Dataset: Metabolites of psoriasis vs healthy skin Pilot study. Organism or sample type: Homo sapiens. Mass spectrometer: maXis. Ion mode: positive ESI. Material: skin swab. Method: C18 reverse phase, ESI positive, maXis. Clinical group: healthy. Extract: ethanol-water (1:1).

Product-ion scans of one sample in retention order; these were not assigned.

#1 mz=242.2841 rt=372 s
No.|m/e|rel. int.
1|90.053|12
2|109.101|15
3|111.981|11
4|127.110|10
5|132.089|8
6|200.200|8
7|205.122|7
8|206.936|13
9|207.137|9
10|223.207|7
11|232.140|3
12|242.286|100

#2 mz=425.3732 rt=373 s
No.|m/e|rel. int.
1|153.088|26
2|159.078|16
3|167.108|22
4|171.112|16
5|176.112|13
6|181.128|16
7|192.132|15
8|201.147|30
9|203.060|11
10|207.188|20
11|215.114|14
12|227.109|16
13|253.139|14
14|261.738|21
15|266.221|14
16|268.077|12
17|269.093|16
18|291.196|19
19|322.309|100
20|323.315|40
21|323.652|13
22|324.082|12
23|324.318|13
24|334.158|15
25|341.142|14
26|351.147|12
27|365.134|19
28|365.198|13
29|366.320|14
30|367.161|14
31|389.214|11
32|405.228|22
33|407.240|18
34|407.320|17
35|410.268|23
36|425.378|59

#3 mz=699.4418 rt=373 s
No.|m/e|rel. int.
1|97.062|6
2|125.097|9
3|165.086|6
4|169.131|7
5|175.111|6
6|195.139|6
7|204.067|7
8|227.127|6
9|231.129|6
10|275.249|9
11|279.061|7
12|281.064|6
13|281.191|6
14|285.175|6
15|312.148|7
16|321.222|6
17|343.231|6
18|354.070|6
19|374.230|7
20|397.288|7
21|436.159|6
22|451.313|5
23|454.363|6
24|454.838|6
25|510.289|6
26|511.335|10
27|531.256|7
28|551.352|6
29|574.271|7
30|622.000|6
31|661.325|6
32|681.859|6
33|683.262|6
34|697.395|10
35|697.464|9
36|699.441|100

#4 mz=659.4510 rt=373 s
No.|m/e|rel. int.
1|82.943|50
2|95.085|79
3|135.078|54
4|137.132|86
5|149.061|79
6|171.086|52
7|173.117|57
8|187.089|82
9|199.112|58
10|201.138|56
11|211.121|48
12|213.128|50
13|215.137|52
14|241.157|59
15|243.169|54
16|257.159|54
17|259.136|52
18|271.151|46
19|278.195|63
20|279.211|52
21|320.727|52
22|345.178|51
23|407.328|47
24|438.274|48
25|468.330|55
26|469.301|55
27|470.337|50
28|472.283|50
29|489.207|53
30|543.783|51
31|599.364|48
32|623.428|100
33|624.427|98
34|625.439|65
35|641.437|72
36|657.410|64

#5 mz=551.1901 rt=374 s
No.|m/e|rel. int.
1|105.032|17
2|113.963|22
3|117.072|17
4|139.044|19
5|149.058|100
6|149.129|17
7|150.062|25
8|159.118|16
9|163.075|17
10|182.987|19
11|184.073|18
12|193.085|19
13|196.131|18
14|201.146|19
15|225.041|19
16|229.139|21
17|245.143|18
18|256.083|16
19|272.187|20
20|289.137|18
21|300.155|22
22|341.108|22
23|343.110|18
24|351.208|25
25|366.133|18
26|388.865|16
27|409.131|18
28|427.233|19
29|460.725|21
30|507.486|17
31|515.372|16
32|527.492|17
33|533.187|19
34|534.216|19
35|534.749|20
36|549.349|21

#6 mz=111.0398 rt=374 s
No.|m/e|rel. int.
1|87.008|80
2|97.029|82
3|99.015|100

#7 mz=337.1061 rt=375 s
No.|m/e|rel. int.
1|111.118|19
2|157.101|17
3|199.021|17
4|203.182|19
5|218.081|17
6|219.051|24
7|236.880|13
8|240.976|16
9|247.168|11
10|257.057|19
11|279.188|20
12|291.189|15
13|308.307|13
14|317.204|18
15|319.229|17
16|335.180|13
17|335.227|23
18|337.102|100

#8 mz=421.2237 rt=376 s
No.|m/e|rel. int.
1|100.084|6
2|169.845|5
3|171.135|5
4|192.107|4
5|199.020|4
6|201.132|5
7|209.115|6
8|256.137|5
9|258.883|5
10|259.216|4
11|267.201|5
12|271.243|4
13|277.006|4
14|290.155|4
15|291.297|6
16|299.074|6
17|319.716|6
18|329.201|6
19|331.217|4
20|338.299|7
21|340.206|4
22|341.265|100
23|341.321|6
24|341.708|4
25|342.269|24
26|342.320|4
27|343.260|6
28|343.824|5
29|344.270|4
30|344.333|4
31|375.685|5
32|401.168|4
33|401.312|8
34|405.280|4
35|419.279|6
36|421.228|23

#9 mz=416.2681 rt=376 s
No.|m/e|rel. int.
1|79.056|12
2|89.057|12
3|89.074|18
4|97.101|9
5|105.067|8
6|108.079|10
7|109.099|9
8|113.135|19
9|119.087|14
10|133.087|11
11|137.126|9
12|151.098|42
13|172.109|11
14|193.031|11
15|210.884|10
16|221.195|9
17|223.174|10
18|233.073|9
19|235.132|8
20|255.186|13
21|257.242|8
22|293.071|8
23|295.093|11
24|303.100|9
25|319.287|100
26|319.339|9
27|320.287|22
28|321.282|8
29|327.303|8
30|328.207|11
31|336.305|15
32|337.159|9
33|337.211|11
34|398.322|13
35|398.402|15
36|399.239|11

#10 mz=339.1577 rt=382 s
No.|m/e|rel. int.
1|81.001|15
2|81.103|20
3|111.116|16
4|121.048|24
5|137.100|25
6|142.936|29
7|151.075|28
8|160.949|27
9|163.072|52
10|165.165|31
11|174.048|21
12|189.134|31
13|213.160|33
14|238.038|31
15|241.229|16
16|257.185|25
17|262.230|30
18|274.191|26
19|275.157|28
20|282.108|16
21|293.211|28
22|318.175|29
23|321.237|29
24|321.275|20
25|323.288|31
26|337.174|21
27|337.243|26
28|339.157|100

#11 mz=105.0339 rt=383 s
No.|m/e|rel. int.
1|101.525|7
2|105.035|100

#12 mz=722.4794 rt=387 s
No.|m/e|rel. int.
1|89.061|21
2|121.064|19
3|133.083|46
4|135.112|20
5|147.078|18
6|173.094|18
7|178.126|22
8|181.126|19
9|191.111|18
10|210.123|18
11|218.128|23
12|221.140|18
13|227.127|19
14|231.123|20
15|247.203|57
16|248.204|18
17|261.044|18
18|284.333|26
19|305.204|18
20|353.210|18
21|374.227|18
22|393.126|18
23|396.484|27
24|396.777|21
25|425.263|34
26|441.263|22
27|450.304|20
28|474.290|19
29|505.272|18
30|650.379|22
31|666.401|18
32|713.971|27
33|714.546|22
34|719.531|35
35|720.521|22
36|722.476|100

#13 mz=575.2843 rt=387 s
No.|m/e|rel. int.
1|85.064|28
2|95.083|35
3|121.063|30
4|125.093|37
5|127.146|28
6|133.084|59
7|167.072|26
8|177.110|30
9|179.143|30
10|185.102|25
11|190.114|32
12|209.150|25
13|227.127|32
14|229.145|29
15|288.914|27
16|301.269|35
17|322.188|36
18|344.673|30
19|364.200|27
20|369.237|32
21|372.253|25
22|413.227|41
23|441.293|26
24|459.254|29
25|471.320|27
26|496.387|26
27|521.382|34
28|532.870|28
29|538.281|26
30|557.330|40
31|558.244|29
32|559.386|24
33|565.387|28
34|572.044|29
35|573.307|55
36|575.280|100

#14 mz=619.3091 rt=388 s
No.|m/e|rel. int.
1|175.095|4
2|195.028|5
3|205.096|4
4|209.136|5
5|240.091|5
6|287.149|4
7|287.173|5
8|311.947|6
9|327.134|4
10|350.235|4
11|363.244|7
12|363.301|4
13|366.202|5
14|376.241|5
15|392.185|5
16|411.299|4
17|428.304|4
18|443.417|5
19|482.281|5
20|499.353|6
21|499.395|5
22|500.374|4
23|501.375|4
24|516.374|5
25|519.337|4
26|539.355|5
27|549.385|4
28|551.286|5
29|581.381|4
30|585.403|6
31|586.416|6
32|602.371|4
33|607.382|4
34|608.348|5
35|617.375|10
36|619.311|100

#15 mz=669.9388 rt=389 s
No.|m/e|rel. int.
1|87.043|51
2|109.103|50
3|140.065|50
4|161.138|65
5|169.105|53
6|179.071|60
7|183.033|48
8|186.853|48
9|200.116|52
10|203.108|53
11|207.056|50
12|207.139|50
13|228.132|65
14|230.160|50
15|235.056|49
16|253.161|92
17|254.257|50
18|260.114|50
19|290.213|53
20|291.234|100
21|308.719|50
22|313.177|57
23|319.045|63
24|336.225|50
25|351.199|55
26|358.200|52
27|371.162|70
28|379.281|51
29|409.192|50
30|422.263|56
31|437.297|61
32|449.305|53
33|608.353|57
34|647.599|50
35|667.426|76
36|668.417|68

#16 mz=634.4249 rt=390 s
No.|m/e|rel. int.
1|89.061|44
2|117.089|46
3|121.067|58
4|133.086|100
5|135.092|67
6|144.079|62
7|157.079|56
8|166.090|86
9|175.103|52
10|177.119|50
11|221.142|63
12|227.127|56
13|247.200|44
14|253.155|65
15|264.040|46
16|281.188|48
17|284.340|50
18|291.186|51
19|293.136|59
20|307.184|61
21|311.723|57
22|329.209|54
23|408.287|44
24|427.336|44
25|429.146|51
26|434.508|48
27|438.266|50
28|444.313|45
29|479.765|47
30|556.437|85
31|619.371|62
32|628.393|50
33|628.885|59
34|632.339|53
35|632.436|44
36|634.427|89

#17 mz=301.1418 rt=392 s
No.|m/e|rel. int.
1|107.073|17
2|109.103|16
3|113.073|13
4|125.132|9
5|149.138|13
6|183.089|17
7|189.112|14
8|193.122|6
9|212.110|16
10|214.188|15
11|218.087|14
12|227.202|11
13|259.924|23
14|261.143|17
15|265.139|8
16|265.239|14
17|267.247|16
18|268.086|15
19|283.051|7
20|283.179|17
21|283.275|12
22|298.336|2
23|298.961|15
24|301.144|100

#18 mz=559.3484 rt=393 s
No.|m/e|rel. int.
1|90.060|14
2|95.085|16
3|97.101|14
4|99.134|20
5|111.082|15
6|125.096|38
7|133.091|16
8|153.910|16
9|171.101|24
10|187.155|17
11|190.136|16
12|201.189|16
13|227.127|43
14|228.133|27
15|240.118|15
16|301.206|17
17|302.145|17
18|325.282|17
19|331.138|15
20|339.181|14
21|339.254|15
22|371.243|100
23|397.220|44
24|415.234|25
25|416.236|31
26|440.320|24
27|464.341|16
28|481.329|22
29|497.336|15
30|500.349|22
31|505.339|16
32|507.352|16
33|508.019|15
34|533.802|17
35|541.335|28
36|556.428|14

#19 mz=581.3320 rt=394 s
No.|m/e|rel. int.
1|89.061|10
2|125.097|15
3|127.077|13
4|189.183|9
5|211.095|9
6|227.133|9
7|233.146|12
8|249.147|14
9|279.237|11
10|281.171|9
11|283.154|13
12|287.233|10
13|303.238|11
14|313.044|9
15|317.233|11
16|323.252|10
17|325.289|12
18|354.227|10
19|358.283|10
20|371.252|10
21|393.224|24
22|394.229|23
23|420.235|12
24|437.215|26
25|524.359|12
26|540.270|12
27|540.751|11
28|544.256|10
29|547.349|10
30|549.341|13
31|569.313|9
32|576.703|10
33|578.107|11
34|579.341|16
35|579.429|9
36|581.330|100

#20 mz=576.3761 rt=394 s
No.|m/e|rel. int.
1|94.914|55
2|145.100|39
3|153.122|39
4|171.098|44
5|174.137|49
6|177.111|57
7|187.149|41
8|189.115|40
9|193.133|40
10|209.118|44
11|219.151|46
12|227.128|66
13|227.145|43
14|227.190|46
15|233.192|46
16|266.289|47
17|273.211|39
18|290.216|43
19|305.135|39
20|307.187|41
21|314.294|46
22|333.177|42
23|335.140|46
24|371.246|67
25|372.241|43
26|375.242|38
27|391.292|43
28|415.234|100
29|444.262|46
30|524.441|65
31|535.323|38
32|541.325|84
33|542.340|62
34|543.346|43
35|559.381|39
36|573.427|75

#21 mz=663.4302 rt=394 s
No.|m/e|rel. int.
1|97.064|100
2|107.088|58
3|119.085|48
4|127.112|49
5|162.078|44
6|184.065|45
7|188.105|60
8|201.121|50
9|209.156|48
10|217.154|52
11|227.124|53
12|253.148|45
13|279.148|48
14|281.147|68
15|288.154|54
16|298.143|46
17|305.249|48
18|310.173|68
19|374.238|47
20|387.318|45
21|417.324|45
22|453.325|46
23|475.390|45
24|539.360|44
25|549.826|55
26|565.420|50
27|573.118|49
28|599.325|50
29|612.448|47
30|621.326|56
31|635.945|63
32|645.374|56
33|660.423|47
34|660.452|53
35|661.825|52
36|661.892|65

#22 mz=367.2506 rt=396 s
No.|m/e|rel. int.
1|85.066|29
2|95.086|36
3|98.983|28
4|106.088|41
5|107.073|36
6|117.093|33
7|121.102|35
8|139.039|33
9|151.109|15
10|164.112|22
11|174.139|27
12|181.061|25
13|215.033|24
14|233.158|21
15|240.904|18
16|246.125|26
17|259.169|25
18|275.198|100
19|276.205|33
20|287.169|22
21|289.099|24
22|317.087|18
23|319.215|34
24|322.266|33
25|324.264|35
26|325.135|28
27|340.911|22
28|344.112|19
29|348.195|46
30|348.228|25
31|350.759|16
32|351.221|17
33|353.707|16
34|365.187|27
35|365.259|22
36|367.249|67

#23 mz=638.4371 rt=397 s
No.|m/e|rel. int.
1|137.152|19
2|143.081|17
3|172.120|20
4|182.104|19
5|184.076|100
6|195.064|18
7|210.118|21
8|213.165|28
9|221.148|29
10|233.158|18
11|241.192|22
12|245.138|21
13|250.124|21
14|261.169|19
15|269.106|20
16|269.152|19
17|274.188|21
18|277.188|17
19|287.230|17
20|300.237|23
21|329.228|18
22|342.241|21
23|351.236|19
24|372.222|19
25|405.216|18
26|445.302|18
27|451.324|20
28|523.350|18
29|565.274|19
30|590.409|21
31|602.302|20
32|605.395|20
33|608.853|19
34|628.896|19
35|633.416|22
36|638.441|58

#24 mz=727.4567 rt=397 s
No.|m/e|rel. int.
1|107.084|31
2|123.086|33
3|167.072|26
4|173.154|35
5|179.032|31
6|189.137|27
7|200.116|31
8|201.166|30
9|229.163|38
10|261.150|27
11|268.050|29
12|269.161|31
13|270.105|26
14|281.191|26
15|304.250|40
16|325.242|26
17|325.314|27
18|355.339|39
19|383.206|26
20|435.263|29
21|444.175|30
22|457.330|28
23|537.188|28
24|537.344|27
25|543.584|32
26|573.342|26
27|597.356|28
28|693.468|52
29|696.445|26
30|720.024|31
31|720.974|30
32|724.411|56
33|724.448|29
34|725.438|34
35|725.513|41
36|727.458|100

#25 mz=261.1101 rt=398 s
No.|m/e|rel. int.
1|95.048|46
2|109.101|36
3|168.083|35
4|178.134|64
5|209.121|39
6|220.929|31
7|235.953|42
8|239.072|50
9|239.137|35
10|248.270|11
11|261.111|100

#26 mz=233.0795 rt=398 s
No.|m/e|rel. int.
1|151.158|34
2|184.953|19
3|185.034|38
4|209.141|63
5|233.079|100

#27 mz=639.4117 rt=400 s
No.|m/e|rel. int.
1|81.073|40
2|124.087|57
3|137.132|61
4|139.072|36
5|157.084|32
6|161.103|32
7|171.128|45
8|179.087|33
9|217.156|34
10|228.188|33
11|265.158|34
12|285.162|32
13|287.142|33
14|297.248|37
15|309.215|32
16|336.196|32
17|345.238|34
18|387.236|34
19|397.252|31
20|397.288|32
21|409.690|30
22|410.206|30
23|419.319|45
24|423.318|33
25|451.343|33
26|466.284|33
27|478.020|30
28|506.331|34
29|555.317|32
30|623.431|33
31|627.954|32
32|636.893|35
33|637.335|32
34|637.396|43
35|637.443|72
36|639.406|100

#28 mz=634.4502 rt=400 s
No.|m/e|rel. int.
1|121.096|35
2|139.156|49
3|140.068|49
4|153.090|36
5|180.052|36
6|183.184|36
7|184.091|35
8|205.124|35
9|221.118|68
10|221.150|33
11|243.178|40
12|291.192|34
13|295.694|42
14|313.217|51
15|316.196|33
16|317.164|43
17|328.326|35
18|335.195|39
19|337.109|33
20|357.151|50
21|368.259|33
22|371.202|44
23|372.210|40
24|375.948|37
25|391.264|33
26|420.207|46
27|457.309|35
28|463.305|48
29|471.821|37
30|473.329|42
31|511.224|44
32|600.426|35
33|608.362|42
34|617.383|33
35|631.375|46
36|634.453|100

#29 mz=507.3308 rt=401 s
No.|m/e|rel. int.
1|89.058|18
2|97.100|18
3|110.104|20
4|127.077|17
5|127.148|17
6|133.094|15
7|145.100|16
8|151.097|16
9|193.155|15
10|201.104|16
11|210.126|18
12|219.166|20
13|245.194|18
14|265.097|22
15|272.200|22
16|283.087|15
17|287.162|15
18|288.238|20
19|295.106|17
20|352.194|24
21|367.287|15
22|381.181|20
23|401.117|15
24|406.245|22
25|417.229|17
26|456.344|18
27|458.206|17
28|459.279|18
29|464.140|19
30|487.345|15
31|499.159|17
32|499.368|19
33|499.855|15
34|501.334|16
35|505.280|19
36|507.326|100

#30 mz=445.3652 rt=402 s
No.|m/e|rel. int.
1|75.894|23
2|103.049|24
3|108.088|27
4|126.104|26
5|135.113|22
6|137.138|28
7|147.114|28
8|149.127|24
9|154.095|22
10|156.143|28
11|172.125|29
12|173.094|25
13|175.114|33
14|191.039|23
15|191.107|33
16|211.089|23
17|215.149|25
18|223.139|27
19|227.180|25
20|268.177|23
21|270.193|23
22|282.883|32
23|287.201|26
24|296.173|23
25|297.227|26
26|307.229|25
27|385.175|33
28|386.407|22
29|406.181|27
30|409.343|34
31|427.361|62
32|428.354|36
33|430.357|22
34|439.836|24
35|443.330|31
36|445.368|100
